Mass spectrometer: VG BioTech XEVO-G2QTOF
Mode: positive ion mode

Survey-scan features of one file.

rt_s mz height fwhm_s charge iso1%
807 149.928 1.1e2 7 - -
808 241.882 1.1e2 12 - -
808 126.973 1.1e2 6 - -
809 145.931 2.4e2 9 - -
809 114.972 1.5e2 6 - -
809 303.876 1.1e2 1 - -
809 258.888 2.0e2 5 - -
809 145.955 1.7e2 3 - -
810 110.021 1.5e2 7 - -
810 172.978 1.3e2 4 - -
810 156.961 1.2e2 2 - -
811 169.974 3.6e2 3 - -
811 183.982 1.2e2 2 - -
812 276.893 2.3e2 3 - -
813 136.949 2.0e2 3 - -
813 186.984 1.9e2 5 - -
813 161.971 1.4e2 3 - -
813 182.962 2.3e2 5 - -
813 126.956 1.2e2 2 - -
813 142.964 3.3e2 3 - -
814 154.965 2.8e2 6 - -
814 145.927 2.5e2 6 - -
815 154.976 1.1e2 4 - -
816 156.965 2.4e2 7 - -
816 107.952 2.2e2 8 - -
816 161.967 1.3e2 5 - -
816 140.997 1.1e2 3 - -
816 202.955 1.1e2 5 - -
817 107.949 2.3e2 9 - -
817 287.890 1.2e2 5 - -
817 117.933 3.1e2 8 - -
817 163.964 1.2e2 5 - -
817 275.891 1.1e2 3 - -
817 126.970 1.7e2 4 - -
818 146.937 3.3e2 2 - -
818 184.984 3.3e2 9 - -
818 187.959 1.3e2 7 - -
818 147.931 1.1e2 3 - -
818 158.006 1.5e2 6 - -
818 140.966 1.1e2 3 - -
819 117.936 3.1e2 8 - -
819 202.946 1.3e2 4 - -
819 100.931 1.2e2 17 - -
819 187.967 1.1e2 3 - -
820 154.986 1.1e2 5 - -
820 159.962 3.2e2 3 - -
820 193.923 1.1e2 1 - -
821 107.949 3.1e2 3 - -
821 187.963 1.7e2 2 - -
821 154.969 1.6e2 6 - -
821 164.950 1.2e2 2 - -
821 145.955 2.7e2 2 - -
821 235.873 1.3e2 4 - -
821 97.961 1.3e2 3 - -
822 193.930 1.2e2 2 - -
822 186.976 1.3e2 2 - -
822 263.864 1.5e2 4 - -
822 145.958 1.4e2 4 - -
822 140.995 1.2e2 7 - -
822 161.968 1.3e2 8 - -
823 96.961 1.9e2 3 - -
825 172.982 1.3e2 3 - -
825 258.888 2.3e2 3 - -
826 186.979 1.3e2 2 - -
826 156.961 1.1e2 4 - -
826 241.885 1.4e2 3 - -
827 154.964 1.5e2 3 - -
827 235.872 1.5e2 1 - -
828 154.973 1.3e2 2 - -
828 287.884 1.1e2 2 - -
828 149.935 1.1e2 2 - -
829 171.988 1.2e2 2 - -
829 156.965 1.2e2 9 - -
829 131.929 1.4e2 3 - -
829 161.973 1.3e2 4 - -
829 235.869 1.2e2 3 - -
830 287.893 1.2e2 2 - -
830 141.936 1.3e2 2 - -
830 137.964 1.2e2 6 - -
831 169.966 1.1e2 1 - -
831 107.949 2.4e2 7 - -
831 145.926 1.9e2 4 - -
831 161.969 1.2e2 3 - -
832 96.959 2.0e2 4 - -
832 186.979 2.0e2 3 - -
832 258.885 1.6e2 4 - -
832 187.962 1.3e2 4 - -
832 131.973 1.1e2 6 - -
834 156.967 1.5e2 4 - -
834 153.126 1.3e2 6 - -
834 140.996 1.1e2 4 - -
835 161.967 1.4e2 3 - -
835 182.960 2.3e2 5 - -
835 100.932 1.9e2 6 - -
835 96.964 1.2e2 5 - -
836 114.969 1.1e2 6 - -
836 142.969 1.8e2 3 - -
836 164.947 2.5e2 7 - -
837 96.961 2.0e2 1 - -
837 235.867 1.6e2 3 - -
